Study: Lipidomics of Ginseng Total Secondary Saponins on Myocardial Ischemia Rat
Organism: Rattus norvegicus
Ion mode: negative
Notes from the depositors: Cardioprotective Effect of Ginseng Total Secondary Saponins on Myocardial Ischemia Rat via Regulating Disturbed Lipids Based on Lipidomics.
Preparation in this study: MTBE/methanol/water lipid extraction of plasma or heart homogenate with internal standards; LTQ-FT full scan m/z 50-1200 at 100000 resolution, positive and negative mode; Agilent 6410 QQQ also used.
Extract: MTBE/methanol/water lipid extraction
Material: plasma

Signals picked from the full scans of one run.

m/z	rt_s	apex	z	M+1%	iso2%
810.566	745	2.0e5	1	47	-
851.629	745	4.2e4	1	35	-
790.562	745	3.2e4	-	-	-
772.530	745	2.3e4	1	46	-
908.565	745	1.2e4	-	-	-
899.566	746	1.7e4	1	61	-
812.582	747	2.2e5	1	53	12
439.296	747	8.4e4	2	58	-
836.582	747	3.4e4	1	58	56
880.568	747	1.3e4	1	40	-
878.591	748	2.9e6	1	53	15
946.580	748	1.3e5	1	56	14
868.564	748	4.2e4	1	54	24
895.583	748	3.5e4	1	59	-
439.302	748	2.6e4	2	52	-
816.577	749	2.3e5	1	45	9
904.608	749	2.0e4	1	64	-
838.598	750	1.8e5	1	52	15
913.582	750	9.5e4	1	50	17
713.475	750	1.9e4	1	35	-
786.567	750	1.5e4	1	55	-
906.585	750	1.3e4	1	65	-
803.197	751	2.0e5	1	58	40
788.582	751	4.6e4	1	45	-
864.614	751	2.0e4	1	66	-
778.560	752	1.0e6	1	42	9
775.597	752	7.6e5	1	42	10
722.514	752	9.7e4	1	41	12
846.548	752	4.3e4	1	48	-
843.584	752	2.5e4	-	-	-
814.598	752	2.3e4	-	-	-
866.593	752	1.3e4	-	-	-
880.609	752	3.6e5	1	57	15
872.565	752	4.7e4	1	37	16
402.288	752	4.2e4	2	32	-
748.530	752	3.8e4	1	53	-
790.540	752	3.4e4	-	-	-
801.613	752	3.3e4	1	40	-
842.593	752	2.1e4	1	29	-
794.548	752	1.6e4	-	-	-
804.576	753	1.0e6	1	46	13
922.581	753	1.0e5	1	53	14
854.591	755	8.1e6	1	50	14
427.296	755	2.3e5	2	51	-
427.302	755	7.0e4	2	50	-
844.564	755	6.2e4	1	55	23
871.583	755	4.8e4	1	51	14
855.477	755	1.7e4	1	31	-
854.806	755	1.5e4	2	56	-
854.832	755	1.4e4	2	60	-
855.450	755	1.4e4	1	34	-
854.814	755	1.4e4	2	68	-
854.798	755	1.3e4	2	63	-
854.861	755	1.3e4	2	74	-
855.732	755	1.2e4	-	-	-
854.841	755	1.2e4	2	81	-
827.630	756	2.8e4	1	54	-
892.609	756	1.4e4	-	-	-
853.645	757	4.9e4	-	-	-
582.511	758	3.1e4	1	40	-
830.387	758	1.2e4	3	143	-
830.591	759	5.7e6	1	52	12
415.296	759	1.7e5	2	57	-
415.301	759	5.1e4	2	47	-
832.576	759	1.9e4	-	-	-
898.580	760	1.4e5	1	45	13
831.632	760	2.0e4	1	27	-
831.659	760	1.7e4	1	31	-
831.684	760	1.3e4	1	25	-
766.541	761	1.3e5	1	46	9
820.564	761	5.8e4	1	52	38
914.554	761	1.2e4	-	-	-
792.577	762	2.3e4	1	49	-
834.527	762	1.2e4	-	-	-
881.612	763	9.6e4	-	-	-
774.546	763	4.9e4	1	58	-
847.583	763	4.5e4	1	52	11
789.614	763	1.9e4	1	59	-
856.607	764	1.1e6	1	49	13
868.608	764	2.1e5	1	45	14
866.629	764	3.8e4	1	55	-
428.304	764	3.3e4	2	52	-
762.567	764	2.6e4	1	40	-
846.580	764	2.2e4	-	-	-
864.613	764	1.2e4	1	71	-
742.541	765	9.8e4	1	40	-
838.598	765	9.6e4	1	46	-
764.583	765	8.9e4	1	42	7
818.593	765	4.3e4	1	61	15
841.645	766	2.8e4	1	45	14
788.582	766	2.7e4	1	48	-
802.561	766	2.3e4	1	45	-
906.624	766	1.5e4	1	45	-
790.598	767	2.4e5	1	46	12
840.613	767	1.5e5	1	57	15
924.597	767	4.8e4	1	48	15
858.585	767	2.1e4	1	55	-
908.601	767	1.3e4	1	47	-
882.623	768	4.4e5	1	52	13
844.607	768	2.7e5	1	52	12
